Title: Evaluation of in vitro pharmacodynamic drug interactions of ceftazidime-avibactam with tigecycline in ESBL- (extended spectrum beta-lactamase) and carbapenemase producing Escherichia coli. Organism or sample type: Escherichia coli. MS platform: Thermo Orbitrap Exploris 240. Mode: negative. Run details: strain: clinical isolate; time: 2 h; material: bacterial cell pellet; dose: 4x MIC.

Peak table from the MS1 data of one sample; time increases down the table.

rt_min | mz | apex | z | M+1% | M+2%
0.69 | 501.417 | 1.3e6 | - | - | -
0.69 | 412.380 | 1.3e6 | - | - | -
0.69 | 384.349 | 1.3e6 | - | - | -
0.69 | 463.453 | 1.2e6 | - | - | -
0.69 | 328.286 | 1.2e6 | - | - | -
0.69 | 442.391 | 1.2e6 | - | - | -
0.69 | 576.581 | 1.2e6 | - | - | -
0.69 | 443.411 | 1.2e6 | - | - | -
0.69 | 527.469 | 1.1e6 | - | - | -
0.69 | 313.286 | 1.1e6 | - | - | -
0.69 | 429.359 | 1.1e6 | - | - | -
0.69 | 507.478 | 1.0e6 | - | - | -
0.69 | 459.406 | 1.0e6 | - | - | -
0.69 | 479.484 | 9.9e5 | - | - | -
0.69 | 519.515 | 9.4e5 | - | - | -
0.69 | 477.468 | 9.3e5 | 1 | 38 | -
0.69 | 445.390 | 9.0e5 | - | - | -
0.69 | 414.359 | 8.9e5 | - | - | -
0.69 | 399.349 | 8.9e5 | - | - | -
0.69 | 445.354 | 8.8e5 | - | - | -
0.69 | 425.307 | 8.5e5 | - | - | -
0.69 | 417.359 | 8.5e5 | - | - | -
0.69 | 487.437 | 8.4e5 | - | - | -
0.69 | 324.292 | 8.4e5 | - | - | -
0.69 | 385.369 | 8.4e5 | - | - | -
0.69 | 282.244 | 8.4e5 | - | - | -
0.69 | 543.464 | 7.9e5 | - | - | -
0.69 | 441.396 | 7.9e5 | - | - | -
0.69 | 505.500 | 7.7e5 | - | - | -
0.69 | 483.406 | 7.5e5 | - | - | -
0.69 | 278.176 | 7.5e5 | - | - | -
0.69 | 415.344 | 7.4e5 | - | - | -
0.69 | 388.308 | 7.3e5 | - | - | -
0.69 | 471.406 | 7.2e5 | - | - | -
0.69 | 369.349 | 7.2e5 | - | - | -
0.69 | 617.624 | 7.1e5 | 1 | 65 | -
0.69 | 427.416 | 7.1e5 | - | - | -
0.69 | 389.233 | 7.0e5 | - | - | -
0.69 | 457.297 | 7.0e5 | - | - | -
0.69 | 487.401 | 6.9e5 | - | - | -
0.69 | 501.453 | 6.7e5 | - | - | -
0.69 | 549.525 | 6.6e5 | - | - | -
0.69 | 380.354 | 6.6e5 | - | - | -
0.69 | 427.344 | 6.5e5 | - | - | -
0.69 | 443.248 | 6.4e5 | - | - | -
0.69 | 457.354 | 6.4e5 | - | - | -
0.69 | 521.530 | 6.3e5 | - | - | -
0.69 | 543.500 | 6.2e5 | - | - | -
0.69 | 397.239 | 6.1e5 | - | - | -
0.69 | 413.292 | 6.0e5 | - | - | -
0.69 | 525.453 | 6.0e5 | - | - | -
0.69 | 441.359 | 5.7e5 | - | - | -
0.69 | 455.375 | 5.5e5 | - | - | -
0.69 | 469.427 | 5.4e5 | - | - | -
0.69 | 591.572 | 5.3e5 | - | - | -
0.69 | 541.448 | 5.2e5 | - | - | -
0.69 | 360.292 | 5.1e5 | - | - | -
0.69 | 467.411 | 5.0e5 | - | - | -
0.69 | 483.442 | 5.0e5 | - | - | -
0.69 | 515.432 | 4.7e5 | - | - | -
0.69 | 430.354 | 4.5e5 | - | - | -
0.69 | 513.417 | 4.3e5 | - | - | -
0.69 | 539.468 | 4.1e5 | - | - | -
0.69 | 469.390 | 4.0e5 | - | - | -
0.70 | 395.390 | 2.4e6 | 1 | 30 | -
0.70 | 379.359 | 2.4e6 | 1 | 21 | -
0.70 | 619.640 | 1.9e6 | 1 | 37 | -
0.70 | 426.360 | 1.8e6 | - | - | -
0.70 | 396.349 | 1.8e6 | 1 | 29 | -
0.70 | 465.432 | 1.7e6 | 1 | 35 | -
0.70 | 423.385 | 1.7e6 | 1 | 29 | -
0.70 | 428.339 | 1.6e6 | - | - | -
0.70 | 181.087 | 1.6e6 | - | - | -
0.70 | 296.260 | 1.6e6 | - | - | -
0.70 | 421.406 | 1.6e6 | 1 | 28 | -
0.70 | 410.328 | 1.6e6 | - | - | -
0.70 | 167.072 | 1.5e6 | - | - | -
0.70 | 401.328 | 1.5e6 | 1 | 31 | -
0.70 | 386.328 | 1.4e6 | - | - | -
0.70 | 437.241 | 1.3e6 | - | - | -
0.70 | 359.317 | 1.3e6 | - | - | -
0.70 | 415.307 | 1.3e6 | - | - | -
0.70 | 429.395 | 1.2e6 | - | - | -
0.70 | 400.344 | 1.1e6 | - | - | -
0.70 | 387.349 | 1.1e6 | - | - | -
0.70 | 343.322 | 1.0e6 | - | - | -
0.70 | 661.687 | 9.4e5 | - | - | -
0.70 | 633.656 | 9.3e5 | - | - | -
0.70 | 301.275 | 9.0e5 | - | - | -
0.70 | 408.207 | 8.9e5 | - | - | -
0.70 | 294.179 | 8.8e5 | - | - | -
0.70 | 357.302 | 8.7e5 | - | - | -
0.70 | 499.401 | 7.8e5 | - | - | -
0.70 | 401.291 | 7.5e5 | - | - | -
0.70 | 373.296 | 7.4e5 | - | - | -
0.70 | 413.328 | 7.3e5 | - | - | -
0.70 | 437.401 | 7.1e5 | - | - | -
0.70 | 421.369 | 7.0e5 | - | - | -
0.70 | 370.297 | 7.0e5 | - | - | -
0.70 | 457.390 | 6.8e5 | - | - | -
